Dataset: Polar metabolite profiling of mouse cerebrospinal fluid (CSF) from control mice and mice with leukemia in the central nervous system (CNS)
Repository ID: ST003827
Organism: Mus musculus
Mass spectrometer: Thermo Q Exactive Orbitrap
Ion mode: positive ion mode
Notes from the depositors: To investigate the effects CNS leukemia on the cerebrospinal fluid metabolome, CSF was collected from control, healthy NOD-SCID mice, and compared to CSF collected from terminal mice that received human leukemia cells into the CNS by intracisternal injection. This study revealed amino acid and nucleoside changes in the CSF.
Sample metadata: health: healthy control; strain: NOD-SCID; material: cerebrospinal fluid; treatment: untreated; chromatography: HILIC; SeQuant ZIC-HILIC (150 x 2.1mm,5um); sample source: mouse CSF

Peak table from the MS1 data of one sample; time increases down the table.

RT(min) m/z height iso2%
8.04 296.072 5.7e5 -
8.04 317.047 5.2e5 -
8.04 213.123 5.2e5 -
8.04 112.112 5.1e5 -
8.04 188.103 5.0e5 -
8.04 140.034 3.6e5 -
8.04 172.024 3.1e5 -
8.04 339.067 3.1e5 -
8.04 379.086 2.9e5 -
8.04 224.102 2.9e5 -
8.07 262.128 1.2e6 -
8.07 253.102 1.1e6 -
8.07 354.138 5.5e5 -
8.07 164.067 5.0e5 -
8.07 269.076 4.8e5 -
8.07 424.144 3.4e5 -
8.07 147.029 3.4e5 -
8.10 339.139 1.2e6 -
8.10 284.196 8.9e5 -
8.10 279.100 5.2e5 -
8.10 249.079 4.3e5 -
8.10 436.144 3.4e5 -
8.10 352.087 2.9e5 -
8.12 158.092 1.0e6 -
8.12 172.133 6.8e5 -
8.12 267.118 6.7e5 -
8.12 194.056 6.7e5 -
8.12 318.128 4.5e5 -
8.12 374.119 4.4e5 -
8.12 157.049 4.1e5 -
8.12 230.102 3.1e5 -
8.12 204.105 2.8e5 -
8.15 329.061 1.8e6 -
8.15 398.129 1.3e6 -
8.15 389.118 9.2e5 -
8.15 195.113 8.3e5 -
8.15 104.078 6.6e5 -
8.15 194.066 6.0e5 -
8.15 351.043 4.1e5 -
8.15 320.144 3.8e5 -
8.15 218.102 3.7e5 -
8.18 104.110 1.7e6 -
8.18 96.081 3.5e5 -
8.18 175.060 3.4e5 -
8.20 316.102 2.2e6 -
8.20 186.039 1.7e6 -
8.20 212.055 1.4e6 -
8.20 127.039 9.4e5 -
8.20 408.179 6.5e5 -
8.20 287.075 6.2e5 -
8.20 342.081 6.1e5 -
8.20 248.123 4.6e5 -
8.20 312.091 4.5e5 -
8.23 271.092 1.9e6 -
8.23 104.135 7.8e5 -
8.23 237.108 7.4e5 -
8.23 104.112 6.2e5 -
8.23 272.133 5.0e5 -
8.23 212.212 4.2e5 -
8.23 281.133 4.1e5 -
8.23 104.101 4.1e5 -
8.23 368.154 3.9e5 -
8.23 331.064 3.2e5 -
8.26 104.111 1.4e6 -
8.26 277.089 9.2e5 -
8.26 104.079 4.1e5 -
8.26 229.129 3.1e5 -
8.28 374.165 4.8e5 -
8.28 304.113 3.3e5 -
8.28 363.139 3.1e5 -
8.31 291.118 1.5e6 -
8.31 307.095 1.1e6 -
8.31 286.103 1.0e6 -
8.31 378.138 8.2e5 -
8.31 338.143 8.2e5 -
8.31 149.026 7.4e5 -
8.31 249.094 5.4e5 -
8.31 250.105 5.4e5 -
8.31 393.149 4.4e5 -
8.31 255.107 4.1e5 -
8.31 127.086 3.1e5 -
8.31 412.144 3.0e5 -
8.31 270.060 2.8e5 -
8.31 244.128 2.5e5 -
8.34 224.076 2.6e6 -
8.34 275.159 5.3e5 -
8.34 269.133 5.2e5 -
8.36 264.107 2.6e6 -
8.36 151.079 6.9e5 -
8.36 316.063 5.2e5 -
8.36 168.076 4.5e5 -
8.36 289.150 4.2e5 -
8.36 343.160 3.9e5 -
8.36 186.123 3.7e5 -
8.36 304.065 3.1e5 -
8.39 203.054 1.6e6 -
8.39 247.128 1.0e6 -
8.39 211.107 8.0e5 -
8.41 286.091 1.4e6 -
8.41 258.096 8.1e5 -
